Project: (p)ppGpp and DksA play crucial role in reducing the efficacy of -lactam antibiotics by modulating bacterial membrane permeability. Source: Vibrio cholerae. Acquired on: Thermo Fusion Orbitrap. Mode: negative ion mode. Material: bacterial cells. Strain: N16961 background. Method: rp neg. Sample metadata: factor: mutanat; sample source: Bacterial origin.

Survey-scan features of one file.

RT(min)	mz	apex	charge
0.05	292.8691	3.4e4	-
0.05	104.9279	2.8e4	-
0.05	205.9233	2.4e4	-
0.11	185.9474	4.3e3	-
0.11	259.9162	3.8e3	-
0.14	212.8847	2.0e4	-
0.14	592.7308	6.0e3	-
0.14	310.8579	5.0e3	-
0.14	464.8027	4.7e3	-
0.14	141.0556	4.2e3	-
0.17	635.7546	4.1e3	-
0.17	73.0293	4.1e3	-
0.20	384.8622	5.5e3	-
0.20	608.8087	4.6e3	-
0.20	401.8525	3.8e3	-
0.20	617.2246	3.4e3	-
0.20	342.8360	3.0e3	-
0.23	176.9980	5.8e3	-
0.23	177.9130	5.7e3	-
0.23	456.8616	5.7e3	-
0.23	147.9628	5.3e3	-
0.26	91.2349	6.2e3	-
0.26	289.8905	4.1e3	-
0.26	85.0293	3.3e3	-
0.26	94.9948	3.2e3	-
0.26	288.9145	3.1e3	-
0.29	103.0035	5.1e3	-
0.29	324.9427	4.1e3	-
0.32	136.8630	3.5e4	-
0.32	117.9285	3.0e4	-
0.32	90.9953	9.7e3	-
0.32	232.7640	6.6e3	-
0.32	193.9267	3.5e3	-
0.32	318.8716	3.4e3	-
0.35	164.8360	1.4e4	-
0.35	161.8850	8.0e3	-
0.35	138.8600	7.1e3	-
0.35	328.8309	5.2e3	-
0.35	340.8598	4.8e3	-
0.35	138.8900	3.6e3	-
0.35	135.0308	2.9e3	-
0.35	126.8900	2.7e3	-
0.38	102.9566	2.7e4	-
0.38	148.9389	1.6e4	-
0.38	102.9334	1.4e4	-
0.38	223.9629	6.5e3	-
0.38	230.7664	6.1e3	-
0.38	234.7616	5.7e3	-
0.38	163.8820	5.1e3	-
0.38	249.9424	4.0e3	-
0.38	168.9489	4.0e3	-
0.38	523.7747	3.9e3	-
0.38	392.8340	3.6e3	-
0.41	209.9190	3.2e4	-
0.41	136.8617	1.1e4	-
0.41	295.9055	4.4e3	-
0.41	595.6636	4.0e3	-
0.41	193.0353	3.8e3	-
0.41	149.9367	3.2e3	-
0.41	351.8675	2.7e3	-
0.44	148.9187	3.6e4	-
0.44	226.9093	3.5e4	-
0.44	245.8949	3.4e4	-
0.44	260.9165	2.5e4	-
0.44	228.9603	2.3e4	-
0.44	136.8943	9.3e3	-
0.44	182.9000	9.1e3	-
0.44	257.8566	8.9e3	-
0.44	377.8440	6.7e3	-
0.44	342.8550	6.7e3	-
0.44	292.9090	6.0e3	-
0.44	150.9162	5.9e3	-
0.44	98.0245	5.5e3	-
0.44	263.8663	5.2e3	-
0.44	91.2348	5.1e3	-
0.44	289.8857	4.9e3	-
0.44	345.8938	4.5e3	-
0.44	325.9013	4.4e3	-
0.44	156.8947	4.1e3	-
0.44	488.8285	3.6e3	-
0.44	235.9605	3.4e3	-
0.44	177.0404	3.1e3	-
0.46	252.9164	3.3e4	-
0.46	257.9138	2.5e4	-
0.46	309.8565	2.0e4	-
0.46	118.9267	1.8e4	-
0.46	224.9214	1.7e4	-
0.46	90.9930	1.6e4	-
0.46	205.9359	1.5e4	-
0.46	335.8911	1.5e4	-
0.46	416.8468	1.3e4	-
0.46	242.8876	1.2e4	-
0.46	262.9119	1.1e4	-
0.46	311.8521	1.1e4	-
0.46	236.9266	1.0e4	-
0.46	197.8079	9.6e3	-
0.46	353.8962	9.5e3	-
0.46	307.8907	8.3e3	-
0.46	143.9353	8.1e3	-
0.46	124.8944	7.5e3	-
0.46	76.0119	5.9e3	-
0.46	366.8700	5.7e3	-
0.46	302.8989	5.1e3	-
0.46	237.9078	4.8e3	-
0.46	246.8644	4.4e3	-
0.46	320.9037	4.2e3	-
0.46	199.8050	3.9e3	-
0.46	190.8884	3.1e3	-
0.46	164.8955	2.5e3	-
0.49	229.8743	3.4e4	-
0.49	114.9339	3.0e4	-
0.49	275.8799	2.7e4	-
0.49	219.8455	2.5e4	-
0.49	135.9018	2.3e4	-
0.49	348.8596	2.3e4	-
0.49	227.8944	2.2e4	-
0.49	255.8223	1.9e4	-
0.49	163.9413	1.7e4	-
0.49	257.8193	1.7e4	-
0.49	261.8511	1.4e4	-
0.49	323.9001	1.3e4	-
0.49	221.9469	1.2e4	-
0.49	187.8735	1.1e4	-
0.49	256.8934	9.5e3	-
0.49	163.8973	8.5e3	-
0.49	130.9440	7.9e3	-
0.49	356.8306	6.4e3	-
0.49	208.9321	5.7e3	-
0.49	152.9253	5.1e3	-
0.49	279.8568	4.5e3	-
0.49	160.8926	4.0e3	-
0.49	137.0355	3.9e3	-
0.49	491.8245	3.4e3	-
0.49	317.8307	3.2e3	-
0.52	306.9096	3.2e4	-
0.52	197.9024	3.2e4	-
0.52	164.9272	3.1e4	-
0.52	365.8833	2.0e4	-
0.52	125.8730	2.0e4	-
0.52	99.9256	1.6e4	-
0.52	322.8868	1.6e4	-
0.52	246.8866	1.4e4	-
0.52	132.9233	1.4e4	-
0.52	134.8945	1.3e4	-
0.52	199.8994	1.3e4	-
0.52	277.9055	1.0e4	-
0.52	265.8775	7.7e3	-
0.52	137.8989	7.1e3	-
0.55	328.9039	3.4e4	-
0.55	367.9067	1.6e4	-
0.55	330.8993	1.2e4	-
0.61	119.9468	2.3e4	-
0.70	198.9179	3.1e4	-
0.70	157.8627	2.3e4	-
0.73	164.8394	2.9e4	-
0.73	161.0091	2.3e4	-
0.73	167.8367	1.8e4	-
0.73	98.9737	1.6e4	-
0.73	179.8419	1.2e4	-
0.73	166.8350	1.1e4	-
0.76	221.8345	3.1e4	-
0.76	162.8422	2.9e4	-
0.76	196.8949	2.0e4	-
0.76	138.9801	1.9e4	-
0.76	223.8317	1.7e4	-
0.76	316.7073	1.4e4	-
0.76	587.0302	1.1e4	-
0.79	195.0512	3.6e4	-
0.79	161.0455	2.9e4	-
0.79	184.9857	2.6e4	-
0.79	166.9751	2.2e4	-
0.79	272.0002	2.1e4	-
0.79	154.8984	1.4e4	-
0.79	209.0668	1.2e4	-
0.79	174.8871	1.2e4	-
0.82	163.8469	3.7e4	-
0.82	426.0226	3.6e4	-
0.82	587.0915	3.5e4	-
0.82	201.0881	3.5e4	-
0.82	125.8731	3.2e4	-
0.82	703.1881	2.9e4	-
0.82	261.0731	2.5e4	-
0.82	665.2151	2.5e4	-
0.82	358.0911	2.4e4	-
0.82	334.1258	2.4e4	-
0.82	127.8701	2.0e4	-
0.82	203.8444	1.7e4	-
0.82	231.8634	1.4e4	-
0.82	177.8448	1.3e4	-
0.82	165.8439	1.1e4	-
0.82	199.0013	1.0e4	-
0.82	142.0508	1.0e4	-
0.82	211.8309	9.5e3	-
0.82	128.8813	6.6e3	-
0.82	172.8712	6.1e3	-
0.85	604.0706	3.0e4	-
0.85	103.0035	2.4e4	-
0.85	170.8708	1.7e4	-
0.85	130.9441	1.4e4	-
0.85	196.9439	1.1e4	-
